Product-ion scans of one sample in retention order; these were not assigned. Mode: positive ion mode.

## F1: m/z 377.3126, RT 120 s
strong (>30%): 207.1150 208.8846 221.0855 226.8937 236.8741 239.1410 250.1051 254.1653 292.0330 295.9333 318.8742 347.0635 374.9332
medium (5-30%): 195.1584 211.1484 221.1310 224.8984 251.8838 252.9295 264.9795 304.9010 320.9578

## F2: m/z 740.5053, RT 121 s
strong (>30%): 599.5029 600.5085
medium (5-30%): 263.2377 306.2810 337.2744 601.5101
weak (<5%): 226.9518 245.2281 263.2734 288.9218 307.2806 319.2662 338.2742 423.2863 478.2922 599.5702 599.5880 599.6155 600.2698 600.5801 600.5994 627.5366

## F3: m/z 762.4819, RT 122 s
strong (>30%): 226.9494 439.2210 599.5021 600.5038 621.4866 622.4875
medium (5-30%): 245.2268 263.2385 263.2563 440.2349 457.2293 458.2364 575.5172 576.5103 601.5189 621.5200 621.5603 623.4990 639.4936 719.4356 719.4616 759.5782

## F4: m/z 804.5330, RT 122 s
strong (>30%): 599.5037 621.4869 622.4865 745.4797
medium (5-30%): 226.9522 263.2386 439.2219 465.2362 466.2423 599.5559 600.5106 621.5214 622.4510 623.4922 746.4814 784.4628 784.4877 802.6021
weak (<5%): 465.2766 502.3395 601.5159 785.4885

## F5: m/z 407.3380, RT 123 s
strong (>30%): 195.1232 251.1784 337.2040 360.3219 407.3353
medium (5-30%): 211.0994 215.1420 222.9604 223.0610 225.0912 243.0583 243.2087 250.1812 269.9640 320.8289 329.3685 349.2943 361.8736 375.2386 378.9723 380.8699 405.4344

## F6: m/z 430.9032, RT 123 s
strong (>30%): 226.9485
medium (5-30%): 207.2097 226.9761 241.1624 252.9238 265.8648 282.0767 289.9492 294.8756 295.9201 302.9582 305.1416 309.9820 332.9280 371.2220 373.0830 381.4467 385.0879 399.1494 411.3834 429.3158 429.3330

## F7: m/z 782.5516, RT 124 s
strong (>30%): 502.3239 520.3377 521.3436 599.5015 779.5923
medium (5-30%): 780.5827

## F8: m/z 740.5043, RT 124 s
strong (>30%): 599.5045 600.5068
medium (5-30%): 263.2369 306.2776 337.2732 601.5073
weak (<5%): 245.2256 263.2658 264.2422 307.2818 338.2783 478.2950 599.4401 599.6020 600.5598 600.5872 600.5927 601.5464

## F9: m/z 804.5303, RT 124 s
strong (>30%): 599.5046 621.4865 622.4876
medium (5-30%): 263.2349 465.2344 502.3275 600.5091 621.5482 623.4960 745.4781 746.4822
weak (<5%): 245.2289 264.2368 439.2232 443.2549 466.2374 503.3441 524.3021 599.5720 601.5123 745.5364 747.4794

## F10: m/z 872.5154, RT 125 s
strong (>30%): 599.5053 621.4857 622.4905 745.4812 804.5490 805.5536
medium (5-30%): 465.2338 600.5045 623.4901 746.4813 747.4854 804.6202 806.5630
weak (<5%): 263.2344 276.0661 502.3212 601.5161 621.6078 745.5524 746.5361 784.5074 805.6743

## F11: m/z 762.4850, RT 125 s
strong (>30%): 439.2225 599.5019 600.5077 621.4882 622.4886
medium (5-30%): 226.9521 263.2361 264.2368 337.2769 338.2790 440.2234 457.2261 599.5352 601.5086 621.4454 621.5222 621.5887 639.4704 639.4940 719.4518 720.4590 724.4923

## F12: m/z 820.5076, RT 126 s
strong (>30%): 502.3377 599.5024 761.4506 762.4559 784.4927 784.4998 785.4821 804.5462 804.5603 805.5505
medium (5-30%): 439.2136 473.1923 600.5156 621.4830 745.4800 745.5015 746.4848 778.5839 782.5786 784.4546 784.4713 785.5048

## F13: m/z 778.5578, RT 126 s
strong (>30%): 502.3268 520.3422 599.5046
medium (5-30%): 337.2757 496.3276

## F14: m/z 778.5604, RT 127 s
strong (>30%): 502.3274 520.3428 599.5063
medium (5-30%): 337.2703 348.2840 496.3286

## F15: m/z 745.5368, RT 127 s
strong (>30%): 226.9543 449.2962 464.3081 504.2381 530.9529 599.5101 600.5062 601.4879 601.5090 601.5318 602.5077 621.4899 742.5308 743.5253
medium (5-30%): 239.0137 304.9016 391.2903 439.2207 485.8603 600.5316 601.5757 743.5659

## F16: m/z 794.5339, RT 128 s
strong (>30%): 621.4934 622.4945 778.5765 779.5843 782.5692 783.5764 784.4709
medium (5-30%): 226.9518 398.2394 439.2238 502.3269 599.4879 599.5031 600.5085 604.5162 745.4812 746.4698 784.5141 784.5811 785.4907 791.5412 792.5430

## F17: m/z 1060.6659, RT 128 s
strong (>30%): 638.6099 639.6168
medium (5-30%): 300.2907 640.6088 804.5544 898.6323 899.6460
weak (<5%): 226.9543 282.2802 300.3064 621.4863 639.6711 745.4800 778.5883 779.5781 780.5844 784.5040 805.5607 873.5399 898.5887 899.6867 900.6501

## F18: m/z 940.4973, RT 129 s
strong (>30%): 621.4833 745.4800 804.5473 805.5582
medium (5-30%): 226.9471 288.9191 465.2490 494.8618 502.3345 599.5035 745.5485 746.4760 778.5735 784.4683 785.5026 803.5551 804.6534 806.5574 872.5112 872.5409 937.6064 938.5628

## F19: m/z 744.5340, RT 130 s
strong (>30%): 226.9515 264.2672 600.5070
medium (5-30%): 220.9248 226.9752 237.2195 265.2711 288.9235 304.8941 353.0753 362.9256 374.9392 467.8600 484.3633 565.5355 600.2428 601.4886 726.5997 741.5234 741.5342 742.5346 742.5522

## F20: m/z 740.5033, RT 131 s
strong (>30%): 599.5021 600.5103
medium (5-30%): 198.9581 226.9527 249.9115 263.2404 264.2738 283.1649 306.2823 337.2598 337.2732 409.3079 466.8860 487.8641 599.5432 599.9378 600.5527 600.5701 601.5095 610.8370 675.5014 726.5889

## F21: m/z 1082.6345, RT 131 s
strong (>30%): 226.9520 283.0197 445.0706 660.5897 804.5419 921.6296
medium (5-30%): 284.9541 343.0201 362.9431 409.1974 446.0839 467.8798 570.3767 621.4900 745.4708 746.4825 805.5604 811.0165 920.6035 979.0742 1012.5532 1042.4120

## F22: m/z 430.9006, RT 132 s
strong (>30%): 226.9529
medium (5-30%): 204.1100 226.9784 226.9900 231.0114 242.9558 244.8588 256.8766 258.8628 276.8768 279.1790 288.9268 289.9206 294.9440 297.6818 305.8293 307.0432 326.1620 331.9255 362.8659 397.2495 401.8392

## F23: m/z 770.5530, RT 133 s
strong (>30%): 226.9498 767.5822 767.6057 768.5848
medium (5-30%): 262.9203 267.9290 318.9549 338.3463 359.1502 362.9246 372.8901 465.2329 485.2120 512.8192 599.4967 599.5166 600.5166 686.1028 699.2045 764.7172 768.5468 769.0260

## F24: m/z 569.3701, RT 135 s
strong (>30%): 226.9523 362.9188 371.2243 455.8362
medium (5-30%): 198.9524 208.9431 218.9217 242.9196 261.2202 294.1768 296.8650 302.9156 312.9240 317.1271 368.8844 374.9362 381.8040 471.8019 484.2900 490.7992 520.4956 567.2625

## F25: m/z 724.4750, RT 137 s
strong (>30%): 226.9505 331.9140 372.9028 385.3029 386.3056 439.2221 461.1980 522.2783 599.5096 603.5329 606.5464 625.5229 626.5292
medium (5-30%): 216.9254 283.1702 294.9387 375.3157 400.8824 415.2112 423.6570 501.7896 722.8748

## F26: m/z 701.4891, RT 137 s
strong (>30%): 226.9532 356.8994 363.3236 385.3087 418.9253 460.8701 461.2086 528.8302 567.2659 603.5424 604.5352
medium (5-30%): 226.1513 247.9610 299.2050 328.2776 371.2520 432.1593 432.9074 508.2784 531.3043 637.7838 647.4462

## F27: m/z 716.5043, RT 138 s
strong (>30%): 575.5048 576.5073
medium (5-30%): 306.2794 577.5099 603.5357
weak (<5%): 239.2364 245.2289 263.2371 282.2777 307.2826 313.2735 337.2747 338.2780 575.4492 575.6442 576.5728 576.5886 604.5443

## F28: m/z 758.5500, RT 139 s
strong (>30%): 301.2091 325.2126 415.2185 437.2098 439.2198 478.3359 496.3428 504.2487 575.5024 717.4412 756.5555

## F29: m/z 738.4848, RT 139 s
strong (>30%): 439.2211 575.5012 576.5123 597.4869 598.4907
medium (5-30%): 198.9571 239.2386 263.2334 425.3004 433.2282 433.2433 434.2380 457.2349 575.5547 576.5703 577.5193 599.4839 599.5136 615.4813 695.4637
weak (<5%): 281.9044 696.4397

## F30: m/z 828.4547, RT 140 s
strong (>30%): 760.4883
medium (5-30%): 226.9584 504.2440 760.5524 761.4774 761.4964 762.4797 762.4960
weak (<5%): 267.9229 325.2117 439.2163 439.2293 480.2354 575.5056 597.4668 597.4740 599.4955 717.4396 760.5739 760.5952 760.6076 780.5479

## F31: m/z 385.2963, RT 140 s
strong (>30%): 385.3010
medium (5-30%): 221.2266 245.2254 247.2311 254.8638 260.9308 263.2419 272.9780 273.1222 279.1380 286.9386 303.9876 313.9023 319.0164 324.0946 328.9158 329.2657 336.2242 338.3408 347.7568 351.2195 383.3206

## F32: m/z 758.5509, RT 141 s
strong (>30%): 226.9540 313.2706 478.3289 478.3353 480.2335 496.3298 496.3472 498.3781 503.3359 504.2481 575.5055
medium (5-30%): 497.3449 502.3292

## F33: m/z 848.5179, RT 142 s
strong (>30%): 575.5123 576.5080 597.4839 721.4796 760.4802 780.5470
medium (5-30%): 226.9524 226.9808 288.9202 465.2380 502.3304 597.5212 598.4741 598.4974 599.4854 722.4724 722.4913 723.4772 781.5404 781.5657 782.5547 846.5863

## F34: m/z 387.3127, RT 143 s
strong (>30%): 199.9759 202.9242 204.9134 208.9099 220.9413 229.8890 236.8906 249.0686 253.9019 267.8929 275.9007 285.0126 297.1485 303.9582 306.9439 330.8954 332.9425 341.0185 342.9633 348.9797 385.2922 385.3055

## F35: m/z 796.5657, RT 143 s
strong (>30%): 216.9218 226.9522 244.9522 263.2331 284.9577 294.9452 362.9211 405.9524 430.9254 760.4764
medium (5-30%): 288.9646 355.0108 383.9113 387.9148 493.1284 539.8547 618.8622 657.5739 709.7334 762.1202 780.0283 792.5977

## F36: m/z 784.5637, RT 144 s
strong (>30%): 782.5682
medium (5-30%): 781.5607 782.6379
weak (<5%): 198.9565 226.9503 226.9626 263.2277 441.2451 504.3779 520.3416 522.3412 576.5065 577.5220 598.4996 599.4933 601.5015 780.5411 781.5927 782.6769 782.7389 782.8255

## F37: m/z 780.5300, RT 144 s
strong (>30%): 226.9521 575.5022 575.5285 576.5045 597.4875 721.4760
medium (5-30%): 204.0437 239.2414 256.9625 288.9270 300.9109 441.2558 502.3304 520.3513 521.3481 522.3538 598.4916 598.5112 722.4743 730.8138 760.4692 778.5833

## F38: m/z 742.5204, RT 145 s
strong (>30%): 226.9504 575.5052 601.5199 602.5211
medium (5-30%): 265.2497 267.9241 272.9373 306.2828 308.2947 309.2750 339.2854 461.1984 575.4722 576.5020 603.5259
weak (<5%): 226.9694 247.2804 262.9211 263.2325 337.2697 377.3187 575.5445

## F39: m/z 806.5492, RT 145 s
strong (>30%): 623.5086 804.5491 806.5607
medium (5-30%): 226.9516 226.9680 263.2357 265.2502 467.2558 599.5071 600.4973 601.5182 602.5253 602.5416 621.4855 621.5070 621.5261 623.5356 624.4956 624.5172 747.4907 786.4941 804.5980

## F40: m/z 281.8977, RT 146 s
strong (>30%): 280.0937
medium (5-30%): 195.9462 196.9202 196.9632 201.0402 201.0520 201.9376 204.9463 205.0143 210.1109 219.9262 230.9346 241.9070 250.1682 250.1792 251.0576 251.1797 263.1288 279.0892 280.1119 280.1440 280.2722

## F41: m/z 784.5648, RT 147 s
strong (>30%): 782.5661
medium (5-30%): 781.5488
weak (<5%): 226.9507 502.3355 504.3380 504.3582 520.3365 663.0476 782.6366 782.6447 782.6547 782.6932 782.7138

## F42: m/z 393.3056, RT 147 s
strong (>30%): 253.1600 268.1828
medium (5-30%): 195.1102 195.1242 197.1317 199.1103 208.1269 209.1319 211.1129 211.1471 212.1210 224.1591 226.1710 227.1432 238.1330 239.1421 253.1897 254.1675 267.1721 268.2212 269.1856 361.3144

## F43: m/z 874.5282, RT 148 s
strong (>30%): 226.9499 623.5112 806.5724
medium (5-30%): 211.9588 226.9731 288.9218 299.0926 326.9739 362.9202 388.8828 433.8571 621.4882 623.4857 624.5122 635.8640 650.8254 738.8118 747.4960 748.4963 780.5479 805.5828 872.5277

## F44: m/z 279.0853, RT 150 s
strong (>30%): 201.0494
medium (5-30%): 198.0087 202.0485 203.9941 205.0121 205.0910 209.0626 219.0576 219.0695 219.1052 219.1732 220.0306 220.0420 220.0783 224.9282 236.0290 237.1922 262.0993 265.1938 277.1161 277.1773 277.2512

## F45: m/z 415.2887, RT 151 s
strong (>30%): 331.9267 413.2662 413.2955 415.2929
medium (5-30%): 223.8848 271.1625 277.8964 278.8924 280.8927 280.9312 289.0949 295.2419 300.9579 303.0089 313.1515 330.8883 350.9384 357.1901 359.2576 379.3376 395.3692 413.4009

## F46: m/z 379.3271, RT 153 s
strong (>30%): 253.1939 377.3193
medium (5-30%): 199.1522 200.1513 205.2028 215.1783 215.1915 225.1615 226.8940 232.0794 255.2237 291.8761 292.9598 295.2372 296.9312 296.9445 309.2583 331.8289 333.0448 337.9681 363.3136 377.3605

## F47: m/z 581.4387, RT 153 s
strong (>30%): 301.2155 303.2321
medium (5-30%): 216.9237 226.9497 244.9115 247.9404 267.9177 280.2337 302.2194 302.2356 304.2340 330.8398 436.8840 513.8846 579.4039 581.4370
weak (<5%): 253.0902 302.2805 306.8578 356.1019 527.2507 548.8995

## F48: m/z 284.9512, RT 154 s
strong (>30%): 204.9529 213.9537 214.9333 222.0484 226.9623 226.9761 228.9453 239.1554 243.9565 244.2077 244.9043 244.9594 245.9883 251.2016 252.1827 254.9741 255.9794 263.9986 265.1714 266.1120 266.9867 283.2683

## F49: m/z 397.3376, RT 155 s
strong (>30%): 379.3370
medium (5-30%): 199.1494 201.1632 203.1435 213.1645 215.1816 217.1611 219.2104 229.1640 231.1727 253.1951 255.2111 271.2057 272.2084 273.2220 295.2408 309.2594 313.2524 327.2690 337.2889 379.3730 380.3420

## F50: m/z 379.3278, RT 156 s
strong (>30%): 213.1629 253.1957 309.2574 377.3207
medium (5-30%): 197.1336 199.1493 200.1491 201.1634 211.1507 215.1823 219.2114 225.1599 227.1818 239.1804 241.1933 254.1965 255.2065 267.2078 271.2378 283.2388 295.2408 310.2637

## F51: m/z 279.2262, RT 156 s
strong (>30%): 201.0432 219.0601
medium (5-30%): 197.0061 201.0642 202.0529 202.1008 204.0094 205.0121 205.0888 219.0871 219.1754 219.1890 220.0578 221.9876 223.1822 226.8908 236.0290 237.9307 245.1750 258.9589 260.0883 279.2221

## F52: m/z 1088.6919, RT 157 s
strong (>30%): 666.6414 667.6427
medium (5-30%): 668.6485 926.6698 927.6774
weak (<5%): 300.2940 328.3208 648.6329 666.7382 666.7656 666.7849 667.7216 667.7567 667.8144 668.6973 669.6487 926.7452 928.6700

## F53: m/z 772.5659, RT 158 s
strong (>30%): 226.9501
medium (5-30%): 198.9576 200.9531 218.9312 248.9285 270.9727 284.9531 288.9752 294.9413 377.2424 409.9843 430.9230 476.8328 478.8979 492.3470 494.3885 566.8961 636.8430 642.9319 644.7303 724.7361 770.4956

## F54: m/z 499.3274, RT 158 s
strong (>30%): 226.9516 226.9723 283.1747 422.3213 467.3148 481.3334 497.3974
medium (5-30%): 239.1489 334.9146 366.9260 371.1842 371.7182 381.3033 382.7784 385.8429 449.2711 462.2711 466.3164 482.3266 497.2558 497.2741 497.3799

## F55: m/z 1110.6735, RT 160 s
strong (>30%): 283.0176 445.0720
medium (5-30%): 226.9525 445.1044 446.0677 446.0816 688.6195 689.6299 948.6580 949.6505
weak (<5%): 266.0033 283.0510 445.1231 446.1046 447.0690 666.6309 689.6597 690.6263 768.5656 950.6688 950.6964 1025.6608

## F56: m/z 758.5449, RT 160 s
strong (>30%): 226.9506 228.9532 242.9295 284.9648 470.8661 528.8090 575.5065 669.1970
medium (5-30%): 225.8981 227.9366 301.2208 315.1891 357.8025 476.7626 543.8506 560.9273 616.7592 636.2499 645.8735 676.2166 705.4049 708.7468

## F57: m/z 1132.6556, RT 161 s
strong (>30%): 226.9511
medium (5-30%): 227.0200 247.0578 255.9770 298.9694 330.8509 353.9099 446.8797 458.1989 586.8506 650.0624 706.6328 707.6346 849.7374 860.8759 864.8510 888.1694 894.4063 971.6591 973.6404 1019.0873 1103.2914

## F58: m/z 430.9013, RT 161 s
strong (>30%): 226.9493 226.9659
medium (5-30%): 216.9353 218.9964 227.1284 227.9550 248.1104 265.1340 271.9344 273.8194 283.1086 294.9387 310.0952 311.8228 318.9617 327.1469 331.9210 341.0666 353.3169 358.9327 420.8386 429.3697

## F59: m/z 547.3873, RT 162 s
strong (>30%): 305.1367
medium (5-30%): 200.9512 211.0248 226.9466 232.9121 306.1374 323.1513 342.9611 368.8390 436.8094 471.7849 489.8119 501.0378
weak (<5%): 232.9839 301.8375 308.8152 334.9678 336.8028 397.7866 459.1410 479.2433 502.8990

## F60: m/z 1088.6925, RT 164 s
strong (>30%): 226.9535 666.6418 667.6451
medium (5-30%): 200.9545 216.9285 226.9746 242.9250 300.2943 398.8345 492.8814 666.6771 666.7282 667.6873 668.6678 705.8049 926.6710 927.6768 927.7003 929.4145 1001.2559 1037.1844
weak (<5%): 226.9900

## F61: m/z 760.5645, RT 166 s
strong (>30%): 226.9492 758.5673 758.5898
medium (5-30%): 216.9261 219.0757 220.9353 226.9631 226.9749 242.9257 362.9250 422.8790 426.8507 430.9080 478.8579 487.8549 492.8871 500.3928 500.9933 501.3891 513.8303 566.8724 568.5575

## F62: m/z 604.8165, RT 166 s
strong (>30%): 226.9516 306.2774 324.2903 586.5266
medium (5-30%): 198.9533 286.9223 306.3087 307.2825 323.2794 325.2927 328.9186 352.9659 357.9466 398.8929 402.9416 412.8926 439.9216 466.8825 466.8889 494.8431 536.8600 587.5145

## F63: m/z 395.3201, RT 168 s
strong (>30%): 195.1236
medium (5-30%): 195.1492 197.1200 198.9533 199.1455 208.1098 214.2135 228.9940 256.9036 268.9064 268.9413 272.1794 283.8947 293.8644 295.1596 301.9652 307.9085 312.9646 380.1517 387.9380 393.0835 393.3051
